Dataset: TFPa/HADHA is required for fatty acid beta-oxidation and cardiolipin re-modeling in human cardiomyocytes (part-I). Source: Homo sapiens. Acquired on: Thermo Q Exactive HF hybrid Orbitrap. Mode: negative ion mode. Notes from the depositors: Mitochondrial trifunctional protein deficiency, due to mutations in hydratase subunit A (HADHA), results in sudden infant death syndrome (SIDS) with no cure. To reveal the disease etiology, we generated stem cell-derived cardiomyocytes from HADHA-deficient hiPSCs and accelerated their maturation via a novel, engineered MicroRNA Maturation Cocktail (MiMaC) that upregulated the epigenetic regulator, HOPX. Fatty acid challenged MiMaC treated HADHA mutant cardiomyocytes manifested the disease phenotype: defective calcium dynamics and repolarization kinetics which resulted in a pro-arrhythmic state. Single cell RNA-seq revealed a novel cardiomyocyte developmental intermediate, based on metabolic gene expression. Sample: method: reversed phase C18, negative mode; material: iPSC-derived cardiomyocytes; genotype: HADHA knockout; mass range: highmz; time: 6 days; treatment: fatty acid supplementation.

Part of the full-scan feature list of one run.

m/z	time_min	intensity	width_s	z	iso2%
1713.9239	8.40	2.4e4	3	1	-
1352.3564	8.40	2.4e4	2	-	-
1618.9182	8.40	2.3e4	1	-	-
1701.9353	8.40	2.1e4	3	-	-
1222.9118	8.40	1.9e4	4	1	-
1463.9970	8.41	7.4e4	5	-	-
1589.8906	8.41	4.9e4	4	-	-
1679.9643	8.41	4.4e4	5	-	-
1616.9137	8.41	2.8e4	3	-	-
1594.9369	8.41	2.6e4	2	-	-
1691.9536	8.41	2.3e4	3	-	-
1430.9804	8.41	3.0e4	1	-	-
1634.9326	8.41	2.6e4	1	-	-
1561.9715	8.41	2.4e4	1	-	-
1542.9183	8.41	2.3e4	2	-	-
1588.8842	8.42	5.2e4	3	-	-
1336.3444	8.42	4.5e4	2	1	-
1351.3583	8.42	2.6e4	2	-	-
1498.8839	8.42	2.0e4	1	-	-
1423.7577	8.42	1.2e5	4	-	-
1596.9426	8.42	9.7e4	2	1	-
1563.9585	8.42	7.4e4	6	-	-
1590.9137	8.42	5.5e4	2	1	-
1607.9615	8.42	5.3e4	6	-	-
1485.9515	8.42	5.0e4	2	1	-
1425.7641	8.42	5.0e4	4	-	-
1512.9424	8.42	4.7e4	4	-	-
1423.6987	8.42	4.1e4	2	-	-
1685.9560	8.42	3.7e4	1	-	-
1443.4388	8.42	3.7e4	3	-	-
1505.0117	8.42	3.4e4	2	-	-
1409.9486	8.42	2.8e4	3	-	-
1563.8550	8.42	2.3e4	1	-	-
1424.1737	8.42	1.3e5	4	1	-
1571.9578	8.42	1.1e5	4	-	-
1603.9435	8.42	8.5e4	1	1	-
1559.9615	8.42	7.7e4	5	-	-
1525.9009	8.42	5.8e4	4	-	-
1484.9685	8.42	5.5e4	5	-	-
1543.9360	8.42	5.3e4	2	1	-
1654.9567	8.42	4.8e4	4	-	-
1625.9256	8.42	4.0e4	2	1	104
1640.9343	8.42	3.8e4	1	-	-
1678.9352	8.42	3.7e4	1	-	-
1694.9142	8.42	3.5e4	1	-	-
1692.9602	8.42	3.5e4	1	-	-
1617.9175	8.42	3.4e4	2	-	-
1585.9008	8.43	1.0e5	3	1	62
1612.9292	8.43	6.5e4	4	1	-
1615.9136	8.43	5.8e4	2	-	-
1593.9305	8.43	3.9e4	5	-	-
1670.9003	8.43	2.3e4	2	-	-
1546.8843	8.44	4.1e4	3	-	-
1576.9471	8.44	5.8e4	3	-	-
1704.9548	8.44	5.0e4	1	-	-
1542.9644	8.44	2.5e4	2	-	-
1456.4501	8.45	9.8e4	2	-	-
1524.9027	8.45	5.4e4	4	-	-
1393.9126	8.45	5.2e4	1	-	-
1434.9677	8.45	4.8e4	2	-	-
1623.9522	8.46	6.2e4	2	-	-
1637.9614	8.46	5.5e4	2	-	-
1427.0724	8.46	2.7e4	2	-	-
1479.9574	8.46	2.3e4	2	-	-
1511.9436	8.46	6.4e4	7	-	-
1526.9053	8.46	3.6e4	1	-	-
1489.9355	8.47	1.1e5	4	-	-
1615.9397	8.47	6.5e4	4	-	-
1568.9303	8.47	5.5e4	2	-	-
1570.9403	8.48	8.7e4	1	-	-
1478.4363	8.48	7.9e4	3	1	-
1472.4646	8.48	6.8e4	4	-	-
1528.0224	8.48	1.0e5	2	-	-
1449.6453	8.48	9.4e4	2	-	-
1598.9956	8.48	7.3e4	5	-	-
1461.4728	8.48	6.7e4	4	1	-
1453.8835	8.48	2.9e4	1	-	-
1569.9360	8.49	1.1e5	3	-	-
1597.9836	8.50	9.1e4	6	-	-
1552.9184	8.51	9.5e4	5	-	-
1623.9522	8.51	6.7e4	2	-	-
1533.9236	8.51	1.2e5	4	-	-
1566.9352	8.51	9.7e4	3	1	-
1384.8492	8.51	7.9e4	2	-	-
1462.9827	8.51	7.3e4	2	-	-
1612.9249	8.51	6.9e4	5	-	-
1407.9313	8.51	6.3e4	2	-	-
1525.9056	8.52	3.6e4	2	-	-
1576.9442	8.52	1.1e5	5	-	-
1569.9396	8.52	1.1e5	3	-	-
1434.9565	8.52	9.8e4	3	-	-
1490.9448	8.52	6.6e4	2	1	-
1562.9582	8.52	5.8e4	2	-	-
1443.9997	8.52	2.8e4	1	-	-
1550.9248	8.53	8.1e4	1	-	-
1481.9756	8.53	4.9e4	3	2	-
1595.9302	8.53	3.6e4	1	-	-
1606.9228	8.53	3.5e4	1	-	-
1575.9617	8.53	1.3e5	8	-	-
1637.9618	8.53	1.1e5	3	-	-
1476.2155	8.53	9.8e4	6	-	-
1536.9561	8.53	9.8e4	5	-	-
1638.9443	8.53	9.6e4	7	1	-
1631.9630	8.53	9.5e4	2	-	-
1611.9208	8.53	9.2e4	4	-	-
1513.9477	8.53	8.6e4	6	-	-
1616.9310	8.53	7.7e4	1	-	-
1577.9365	8.53	7.6e4	6	1	-
1422.9550	8.53	7.1e4	1	-	-
1465.2756	8.53	6.9e4	1	-	-
1385.9497	8.53	6.0e4	5	1	-
1571.8951	8.53	5.8e4	5	-	-
1515.9472	8.53	5.5e4	3	-	-
1593.9343	8.53	4.4e4	1	-	-
1385.7286	8.53	2.5e4	2	-	-
1614.9005	8.54	7.3e4	6	-	-
1393.9080	8.54	2.3e4	2	-	-
1483.9635	8.55	4.2e4	1	-	-
1651.9342	8.55	3.4e4	3	1	-
1703.9485	8.55	3.1e4	3	-	-
1587.8759	8.55	2.7e4	2	1	-
1613.9068	8.55	5.9e4	5	-	-
1617.9170	8.55	3.7e4	5	-	-
1712.9585	8.55	2.9e4	1	-	-
1476.7188	8.55	2.9e4	4	-	-
1443.9966	8.55	3.6e4	3	1	-
1591.9153	8.55	3.4e4	3	1	-
1615.8950	8.56	6.8e4	5	-	-
1538.9672	8.56	3.3e4	3	-	-
1658.9548	8.56	3.1e4	4	-	-
1660.9321	8.56	3.0e4	2	-	-
1279.9969	8.56	2.4e4	2	-	-
1607.9174	8.56	2.2e4	2	-	-
1644.9382	8.56	3.1e4	2	-	-
1475.7760	8.56	8.9e4	6	1	35
1475.8194	8.56	5.9e4	5	1	-
1633.9371	8.56	5.2e4	4	-	-
1478.2233	8.56	3.7e4	5	-	-
1605.9559	8.56	3.2e4	1	-	-
1632.9384	8.56	3.1e4	1	-	-
1475.7144	8.56	2.9e4	4	-	-
1717.9577	8.56	2.7e4	1	-	-
1698.9024	8.56	2.6e4	2	-	-
1723.9520	8.56	2.5e4	1	-	-
1222.9100	8.56	2.4e4	2	-	-
1482.0080	8.57	5.2e4	4	-	-
1596.9526	8.57	4.2e4	5	-	-
1725.9105	8.57	2.6e4	2	-	-
1560.9697	8.58	1.3e5	7	-	-
1648.9705	8.58	8.9e4	5	-	-
1603.9684	8.58	4.1e4	5	-	-
1598.9153	8.58	3.3e4	3	-	-
1470.0147	8.58	3.3e4	3	-	-
1680.9435	8.58	2.6e4	4	-	-
1696.9227	8.58	2.5e4	4	-	-
1650.9745	8.58	2.3e4	2	-	-
1516.9543	8.58	2.3e4	4	-	-
1721.9317	8.58	2.2e4	2	-	-
1619.9429	8.58	1.9e4	1	-	-
1661.9911	8.59	1.2e5	3	1	49
1514.9452	8.59	7.4e4	7	-	-
1683.9580	8.59	3.6e4	2	-	-
1476.2790	8.59	2.8e4	3	-	-
1723.9390	8.59	2.4e4	3	1	-
1552.0267	8.59	2.3e4	3	1	-
1618.9104	8.59	2.2e4	2	-	-
1746.9532	8.59	2.1e4	3	-	-
1744.9918	8.59	2.0e4	3	-	-
1594.9408	8.59	1.9e4	3	-	-
1431.9703	8.59	7.5e4	5	1	94
1595.9473	8.59	4.7e4	4	-	-
1649.9757	8.59	4.6e4	5	-	-
1659.9425	8.59	3.8e4	4	-	-
1729.9707	8.59	2.9e4	2	1	-
1597.9016	8.59	2.9e4	3	-	-
1495.4721	8.59	2.7e4	1	-	-
1566.9674	8.59	1.2e5	5	1	22
1561.9746	8.59	1.1e5	5	-	-
1584.9606	8.59	1.0e5	7	-	-
1601.9648	8.59	8.9e4	6	-	-
1559.9424	8.59	8.9e4	6	-	-
1655.9670	8.59	8.2e4	7	1	-
1647.9681	8.59	7.3e4	5	-	-
1641.9342	8.59	6.4e4	5	1	-
1664.9694	8.59	5.7e4	6	-	-
1419.9264	8.59	4.4e4	5	-	-
1321.9194	8.59	4.1e4	6	1	-
1697.9197	8.59	3.9e4	3	-	-
1549.9248	8.59	3.8e4	2	-	-
1625.0105	8.59	3.3e4	4	1	-
1604.9595	8.59	3.2e4	5	-	-
1599.9103	8.59	3.1e4	4	-	-
1634.9333	8.59	2.7e4	2	-	-
1715.9417	8.59	2.5e4	5	-	-
1701.9022	8.59	2.1e4	1	-	-
1681.9429	8.59	2.0e4	3	-	-
1686.9486	8.59	1.9e4	2	-	-
1481.9965	8.59	4.0e4	2	1	-
1677.9568	8.59	3.8e4	3	1	-
1471.0189	8.59	3.4e4	4	-	-
